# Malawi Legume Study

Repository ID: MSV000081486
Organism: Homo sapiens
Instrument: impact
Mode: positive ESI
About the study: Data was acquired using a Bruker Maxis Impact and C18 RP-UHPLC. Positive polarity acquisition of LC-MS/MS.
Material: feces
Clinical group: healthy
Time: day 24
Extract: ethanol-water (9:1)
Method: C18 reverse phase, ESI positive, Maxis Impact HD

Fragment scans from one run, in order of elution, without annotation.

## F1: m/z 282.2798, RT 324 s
282.2813/100 264.1175/9 263.9651/8 261.1519/9
259.0938/7 256.1418/12 254.0545/7 253.7995/7
252.2718/11 245.0888/9 236.2422/8 219.1287/8
217.0132/7 209.1109/11 199.8510/7 190.9667/7
154.9462/11 147.1237/9 139.1488/8 127.0591/9
123.0471/7 81.0328/8

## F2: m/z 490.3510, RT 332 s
490.3528/100 488.3469/8 487.2858/9 471.3437/6
451.6956/5 441.3242/5 438.1920/4 429.2599/4
429.0719/5 419.1832/4 390.2256/4 381.2961/4
380.2120/4 357.2968/5 352.2108/4 214.1700/6
166.0898/5 162.1135/16 162.0911/4 136.9169/4
109.0985/6 85.0293/7

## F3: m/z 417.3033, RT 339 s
417.2978/10 401.3416/13 400.2804/8 399.2894/38
399.2263/9 397.3078/14 313.2513/8 312.2564/100
294.2479/12 279.2130/6 255.2085/6 238.2263/10
237.2213/16 163.0702/17 149.1329/9 145.0611/33
116.0311/8 110.0712/16 106.0486/18 100.0161/6
85.0265/10 81.0689/7

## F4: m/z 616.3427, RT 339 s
616.3387/58 558.0093/63 540.0062/98 532.3030/46
475.9984/71 414.9622/46 413.9756/100 393.9699/78
331.9497/44 313.2779/69 291.9392/41 290.9265/53
289.9419/45 287.9487/60 269.9367/50 265.9453/60
247.9201/39 246.9227/46 245.9394/61 188.0894/41
140.0692/36 134.0688/38

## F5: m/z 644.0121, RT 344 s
644.0125/66 621.3271/25 598.3168/25 593.2988/18
580.2989/16 562.2925/18 558.2885/43 557.2827/90
540.2798/37 539.2715/100 521.2647/15 459.3199/14
339.2912/16 232.9878/14 213.9635/20 208.9631/14
190.9552/40 172.9434/54 154.9275/14 136.9235/35
133.1029/14 131.0531/13

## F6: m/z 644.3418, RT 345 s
622.3680/13 616.3216/24 598.3118/17 593.3015/9
582.2927/9 580.2871/16 575.2946/11 559.2830/14
558.2891/18 557.2819/100 540.2758/38 539.2743/64
521.2621/14 231.9778/11 213.9693/23 208.9641/11
207.0044/10 195.9600/24 190.9550/34 172.9445/17
154.9346/44 136.9211/17

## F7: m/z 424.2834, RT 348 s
424.2788/100 422.3398/10 422.2713/11 385.0460/11
381.2443/6 368.4432/6 350.2572/7 342.1872/6
332.2224/5 331.3196/5 288.9229/5 271.2772/5
270.2831/13 253.2757/7 252.2714/21 203.1778/8
199.1390/6 189.1588/6 156.0150/7 149.0775/5
109.1002/5 105.0633/5

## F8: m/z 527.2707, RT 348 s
525.4225/6 510.2650/6 508.1911/7 489.4985/6
454.2253/9 438.1425/8 370.1365/6 342.3090/10
341.3086/15 341.2240/7 293.1244/8 230.2480/6
213.9702/6 192.0995/6 160.9480/9 148.0461/6
142.9398/100 137.1322/8 136.0097/6 134.0958/6
109.1027/6 106.0386/7

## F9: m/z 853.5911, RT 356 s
853.5903/100 749.2551/4 671.7477/4 648.6567/5
618.7239/4 610.8179/4 603.4293/5 545.2866/4
493.2497/4 468.1574/4 454.3129/4 412.8197/4
387.0373/4 355.2650/5 327.0919/4 309.3233/4
299.0668/4 264.2573/4 209.0983/4 181.0383/5
156.0712/4 97.0323/4

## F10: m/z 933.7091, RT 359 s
638.4628/3 637.4645/9 636.4608/44 635.4576/93
373.2268/9 356.2194/21 355.2169/100 343.2233/6
338.2117/10 337.2062/48 319.1945/9 261.1010/7
243.0907/5

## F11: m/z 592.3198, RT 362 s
592.3160/5 467.2422/4 466.2394/12 343.1672/6
304.1714/7 303.1712/37 302.1581/17 301.1561/100
299.1396/10 273.1609/5 180.1021/28 124.0756/4

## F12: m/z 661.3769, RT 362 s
661.3755/100 632.4667/8 614.0398/10 559.2276/8
544.5054/10 543.3664/8 539.8415/12 531.3671/8
515.2226/8 514.2788/8 416.7837/9 397.2152/7
389.1829/8 341.2208/8 337.0975/11 313.1499/8
256.2482/10 242.2844/7 230.1624/11 229.1562/28
222.0700/7 119.0505/8
